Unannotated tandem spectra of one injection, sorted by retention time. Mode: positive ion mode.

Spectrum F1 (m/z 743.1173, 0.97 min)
mz:105.070 ab:13
mz:122.096 ab:17
mz:622.030 ab:100
mz:623.035 ab:12
mz:644.011 ab:6

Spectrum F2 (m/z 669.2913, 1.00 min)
mz:86.098 ab:7
mz:163.073 ab:8
mz:171.113 ab:7
mz:204.099 ab:11
mz:214.082 ab:6
mz:232.093 ab:29
mz:276.157 ab:8
mz:299.171 ab:5
mz:327.165 ab:12
mz:402.193 ab:6
mz:507.240 ab:8
mz:540.004 ab:5
mz:622.030 ab:100
mz:623.034 ab:10

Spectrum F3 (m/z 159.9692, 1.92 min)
mz:100.929 ab:3
mz:103.057 ab:3
mz:115.055 ab:21
mz:116.060 ab:5
mz:117.068 ab:20
mz:118.065 ab:5
mz:118.939 ab:3
mz:127.053 ab:4
mz:143.073 ab:39
mz:144.081 ab:100
mz:145.083 ab:8
mz:155.060 ab:3

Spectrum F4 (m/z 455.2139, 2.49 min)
mz:116.071 ab:13
mz:195.077 ab:76
mz:196.080 ab:8
mz:213.087 ab:4
mz:223.072 ab:100
mz:224.074 ab:15
mz:232.145 ab:3
mz:294.144 ab:10
mz:322.139 ab:7

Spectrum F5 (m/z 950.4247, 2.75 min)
mz:127.037 ab:3
mz:138.054 ab:5
mz:186.077 ab:4
mz:204.087 ab:11
mz:268.130 ab:4
mz:270.110 ab:3
mz:366.144 ab:5
mz:380.157 ab:4
mz:383.195 ab:37
mz:384.199 ab:13
mz:496.241 ab:6
mz:553.265 ab:8
mz:568.248 ab:6
mz:650.318 ab:24
mz:651.312 ab:9
mz:665.293 ab:7
mz:690.328 ab:5
mz:707.334 ab:5
mz:818.384 ab:5
mz:835.354 ab:3
mz:931.520 ab:7
mz:950.422 ab:100

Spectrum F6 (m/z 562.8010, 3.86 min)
mz:70.066 ab:19
mz:120.082 ab:4
mz:127.051 ab:3
mz:137.057 ab:3
mz:143.119 ab:3
mz:151.040 ab:3
mz:172.073 ab:6
mz:183.151 ab:6
mz:186.126 ab:3
mz:189.087 ab:5
mz:202.084 ab:3
mz:214.120 ab:11
mz:215.139 ab:100
mz:216.141 ab:9
mz:217.146 ab:4
mz:241.095 ab:7
mz:259.106 ab:4
mz:298.142 ab:3
mz:313.115 ab:3
mz:343.129 ab:5
mz:370.135 ab:3
mz:388.144 ab:3

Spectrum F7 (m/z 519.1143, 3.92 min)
mz:86.097 ab:9
mz:120.080 ab:12
mz:131.118 ab:5
mz:215.143 ab:3
mz:243.133 ab:4
mz:245.186 ab:4
mz:249.122 ab:6
mz:271.060 ab:100
mz:272.062 ab:19
mz:277.118 ab:7
mz:337.103 ab:5
mz:517.268 ab:4

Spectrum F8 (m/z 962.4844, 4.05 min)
mz:205.099 ab:16
mz:227.107 ab:18
mz:314.136 ab:15
mz:342.128 ab:100
mz:343.135 ab:23
mz:359.161 ab:15
mz:413.205 ab:26
mz:429.167 ab:36
mz:441.200 ab:54
mz:442.201 ab:17
mz:528.228 ab:20
mz:554.285 ab:15
mz:615.244 ab:42
mz:671.360 ab:56
mz:672.369 ab:17
mz:714.311 ab:32
mz:732.319 ab:75
mz:733.323 ab:42
mz:758.398 ab:18
mz:845.401 ab:56
mz:846.414 ab:25
mz:962.480 ab:98

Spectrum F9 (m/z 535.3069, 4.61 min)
mz:126.022 ab:10
mz:148.004 ab:66
mz:208.065 ab:6
mz:227.144 ab:10
mz:319.243 ab:13
mz:337.253 ab:43
mz:338.256 ab:9
mz:359.236 ab:6
mz:377.245 ab:5
mz:395.256 ab:21
mz:413.266 ab:27
mz:462.268 ab:100
mz:463.271 ab:30
mz:464.269 ab:9
mz:480.276 ab:13
mz:484.250 ab:38
mz:485.252 ab:7
mz:500.216 ab:13
mz:502.261 ab:29
mz:503.262 ab:6
mz:518.227 ab:8
mz:520.269 ab:15

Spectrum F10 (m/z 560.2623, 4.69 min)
mz:148.003 ab:5
mz:149.999 ab:3
mz:242.006 ab:4
mz:337.253 ab:4
mz:398.194 ab:4
mz:434.284 ab:4
mz:464.281 ab:4
mz:484.245 ab:3
mz:506.230 ab:6
mz:507.231 ab:3
mz:524.236 ab:5
mz:525.242 ab:5
mz:554.242 ab:4
mz:557.247 ab:5
mz:558.239 ab:11
mz:560.262 ab:100

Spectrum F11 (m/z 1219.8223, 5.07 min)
mz:271.172 ab:4
mz:335.238 ab:13
mz:353.248 ab:63
mz:354.251 ab:19
mz:371.260 ab:44
mz:372.262 ab:10
mz:389.270 ab:99
mz:390.272 ab:23
mz:391.277 ab:4
mz:407.280 ab:100
mz:408.283 ab:24
mz:795.536 ab:3
mz:813.551 ab:14
mz:814.552 ab:9

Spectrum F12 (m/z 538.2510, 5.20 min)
mz:126.020 ab:2
mz:148.005 ab:2
mz:165.089 ab:2
mz:284.057 ab:2
mz:463.229 ab:2
mz:502.233 ab:12
mz:502.295 ab:3
mz:503.239 ab:2
mz:520.240 ab:24
mz:521.245 ab:4
mz:522.245 ab:2
mz:535.363 ab:2
mz:538.250 ab:100

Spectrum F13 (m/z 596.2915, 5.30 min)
mz:138.056 ab:4
mz:204.086 ab:5
mz:481.909 ab:3
mz:576.269 ab:3
mz:578.285 ab:13
mz:593.292 ab:4
mz:594.278 ab:27
mz:596.294 ab:100

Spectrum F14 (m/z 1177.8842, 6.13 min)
mz:339.269 ab:11
mz:357.279 ab:100
mz:358.282 ab:46
mz:359.286 ab:6
mz:375.290 ab:34
mz:376.293 ab:9
mz:393.300 ab:4
mz:767.581 ab:6
mz:768.585 ab:3
mz:785.592 ab:29
mz:786.596 ab:16
mz:787.599 ab:4

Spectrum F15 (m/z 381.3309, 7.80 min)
mz:95.007 ab:3
mz:111.037 ab:13
mz:113.020 ab:5
mz:127.030 ab:3
mz:129.049 ab:20
mz:145.043 ab:13
mz:146.046 ab:3
mz:347.285 ab:3
mz:363.318 ab:12
mz:364.309 ab:3
mz:365.294 ab:6
mz:381.330 ab:100

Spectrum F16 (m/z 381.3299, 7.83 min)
mz:111.038 ab:12
mz:113.018 ab:2
mz:127.030 ab:6
mz:129.026 ab:3
mz:129.049 ab:28
mz:130.051 ab:2
mz:131.030 ab:3
mz:145.043 ab:18
mz:146.046 ab:2
mz:165.086 ab:2
mz:345.277 ab:3
mz:347.287 ab:5
mz:348.296 ab:3
mz:363.320 ab:18
mz:364.317 ab:4
mz:365.298 ab:9
mz:366.316 ab:3
mz:381.330 ab:100

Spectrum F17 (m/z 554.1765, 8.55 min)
mz:199.133 ab:11
mz:207.033 ab:4
mz:223.063 ab:15
mz:224.064 ab:10
mz:225.042 ab:17
mz:267.000 ab:9
mz:281.052 ab:17
mz:282.050 ab:5
mz:285.011 ab:23
mz:286.010 ab:6
mz:299.063 ab:15
mz:300.059 ab:5
mz:301.059 ab:5
mz:311.296 ab:12
mz:312.301 ab:5
mz:355.071 ab:28
mz:356.075 ab:7
mz:357.068 ab:5
mz:371.105 ab:5
mz:550.631 ab:33
mz:551.632 ab:100
mz:552.636 ab:14

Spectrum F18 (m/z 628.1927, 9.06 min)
mz:73.047 ab:9
mz:167.057 ab:6
mz:207.030 ab:6
mz:223.064 ab:63
mz:224.067 ab:8
mz:225.042 ab:12
mz:266.998 ab:16
mz:281.050 ab:10
mz:282.051 ab:7
mz:285.010 ab:27
mz:286.013 ab:6
mz:297.084 ab:6
mz:299.061 ab:33
mz:300.065 ab:10
mz:301.059 ab:7
mz:341.015 ab:9
mz:355.068 ab:100
mz:356.073 ab:35
mz:357.070 ab:15
mz:359.026 ab:17
mz:371.101 ab:20
mz:430.089 ab:6

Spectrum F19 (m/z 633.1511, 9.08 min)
mz:73.048 ab:3
mz:167.057 ab:1
mz:223.063 ab:8
mz:224.063 ab:3
mz:225.061 ab:3
mz:267.000 ab:3
mz:267.999 ab:2
mz:281.051 ab:2
mz:283.048 ab:2
mz:283.263 ab:2
mz:287.008 ab:3
mz:299.070 ab:2
mz:301.061 ab:5
mz:309.280 ab:3
mz:355.070 ab:7
mz:356.071 ab:6
mz:357.071 ab:11
mz:358.070 ab:3
mz:359.030 ab:1
mz:360.027 ab:1
mz:361.029 ab:2
mz:633.150 ab:100

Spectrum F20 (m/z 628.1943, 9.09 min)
mz:73.047 ab:13
mz:149.047 ab:7
mz:223.066 ab:52
mz:224.064 ab:13
mz:225.044 ab:24
mz:266.999 ab:20
mz:268.001 ab:8
mz:281.052 ab:18
mz:285.010 ab:40
mz:299.061 ab:45
mz:300.060 ab:10
mz:341.017 ab:12
mz:355.070 ab:100
mz:356.071 ab:41
mz:357.068 ab:21
mz:358.068 ab:9
mz:359.030 ab:23
mz:360.031 ab:8
mz:371.101 ab:17
mz:372.103 ab:9
mz:429.085 ab:7
mz:431.087 ab:8

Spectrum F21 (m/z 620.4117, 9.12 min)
mz:247.928 ab:4
mz:269.938 ab:5
mz:289.942 ab:5
mz:290.929 ab:5
mz:291.937 ab:6
mz:311.946 ab:3
mz:331.955 ab:10
mz:351.959 ab:8
mz:353.956 ab:4
mz:393.969 ab:27
mz:395.965 ab:7
mz:413.977 ab:11
mz:415.971 ab:10
mz:455.987 ab:18
mz:457.981 ab:4
mz:475.994 ab:25
mz:477.989 ab:33
mz:478.989 ab:4
mz:540.007 ab:100
mz:541.008 ab:9
mz:558.018 ab:33
mz:620.416 ab:7

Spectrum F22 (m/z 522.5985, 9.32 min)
mz:190.904 ab:5
mz:522.599 ab:100

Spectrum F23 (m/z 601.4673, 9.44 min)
mz:179.001 ab:6
mz:599.405 ab:5
mz:599.457 ab:5
mz:601.468 ab:100

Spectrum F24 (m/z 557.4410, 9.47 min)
mz:184.890 ab:12
mz:280.263 ab:4
mz:281.271 ab:9
mz:282.280 ab:4
mz:284.810 ab:5
mz:557.439 ab:100

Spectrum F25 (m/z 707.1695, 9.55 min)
mz:167.056 ab:1
mz:223.064 ab:3
mz:224.064 ab:3
mz:225.057 ab:1
mz:266.999 ab:2
mz:281.048 ab:2
mz:285.012 ab:2
mz:287.005 ab:2
mz:299.066 ab:2
mz:300.064 ab:3
mz:301.061 ab:2
mz:355.073 ab:4
mz:356.069 ab:4
mz:357.069 ab:8
mz:358.063 ab:2
mz:359.029 ab:3
mz:361.028 ab:5
mz:371.102 ab:1
mz:372.102 ab:2
mz:373.097 ab:1
mz:431.087 ab:2
mz:707.170 ab:100

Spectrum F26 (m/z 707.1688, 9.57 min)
mz:149.043 ab:3
mz:167.054 ab:2
mz:184.888 ab:2
mz:223.063 ab:2
mz:281.054 ab:2
mz:285.014 ab:2
mz:286.017 ab:1
mz:300.065 ab:3
mz:341.015 ab:2
mz:343.016 ab:2
mz:355.073 ab:5
mz:356.070 ab:7
mz:357.065 ab:8
mz:358.067 ab:3
mz:359.028 ab:3
mz:359.062 ab:2
mz:360.038 ab:2
mz:361.028 ab:3
mz:371.097 ab:3
mz:431.083 ab:3
mz:432.083 ab:2
mz:707.170 ab:100

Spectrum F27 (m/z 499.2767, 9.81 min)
mz:184.888 ab:4
mz:497.369 ab:6
mz:497.405 ab:5
mz:499.272 ab:100

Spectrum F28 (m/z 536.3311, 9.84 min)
mz:184.889 ab:8
mz:253.044 ab:28
mz:281.293 ab:23
mz:282.280 ab:100
mz:283.282 ab:21
mz:299.304 ab:19
mz:309.105 ab:25
mz:310.109 ab:8
mz:318.796 ab:11
mz:319.799 ab:5
mz:327.120 ab:6
mz:336.807 ab:5
mz:355.074 ab:5
mz:363.792 ab:11
mz:365.170 ab:27
mz:371.162 ab:7
mz:381.808 ab:4
mz:408.787 ab:6
mz:421.233 ab:7
mz:426.808 ab:6
mz:499.272 ab:6
mz:533.483 ab:6

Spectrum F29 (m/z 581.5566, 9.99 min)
mz:80.949 ab:7
mz:184.888 ab:6
mz:280.259 ab:9
mz:281.295 ab:15
mz:282.279 ab:100
mz:283.279 ab:22
mz:299.306 ab:22
mz:300.320 ab:6
mz:307.309 ab:8
mz:308.295 ab:25
mz:309.294 ab:9
mz:310.307 ab:13
mz:324.291 ab:19
mz:325.320 ab:22
mz:341.313 ab:5
mz:558.011 ab:11
mz:563.550 ab:18
mz:564.559 ab:6
mz:578.661 ab:32
mz:579.495 ab:7
mz:579.662 ab:15

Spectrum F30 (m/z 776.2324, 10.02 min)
mz:73.047 ab:10
mz:149.045 ab:9
mz:223.064 ab:31
mz:225.044 ab:12
mz:281.051 ab:17
mz:285.011 ab:17
mz:297.082 ab:12
mz:299.063 ab:44
mz:300.063 ab:7
mz:341.018 ab:21
mz:342.020 ab:10
mz:355.071 ab:100
mz:356.071 ab:46
mz:357.068 ab:23
mz:359.029 ab:37
mz:360.028 ab:9
mz:361.028 ab:8
mz:371.101 ab:49
mz:372.104 ab:12
mz:429.089 ab:24
mz:430.091 ab:8
mz:445.119 ab:9

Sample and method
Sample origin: Acinonyx jubatus
Instrument: maXis
Study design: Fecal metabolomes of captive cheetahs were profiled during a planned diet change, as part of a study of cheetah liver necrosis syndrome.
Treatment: diet transition phase 2
Material: feces
Method: C18 UHPLC, maXis Q-TOF, positive mode
Extract: 50% methanol
Title: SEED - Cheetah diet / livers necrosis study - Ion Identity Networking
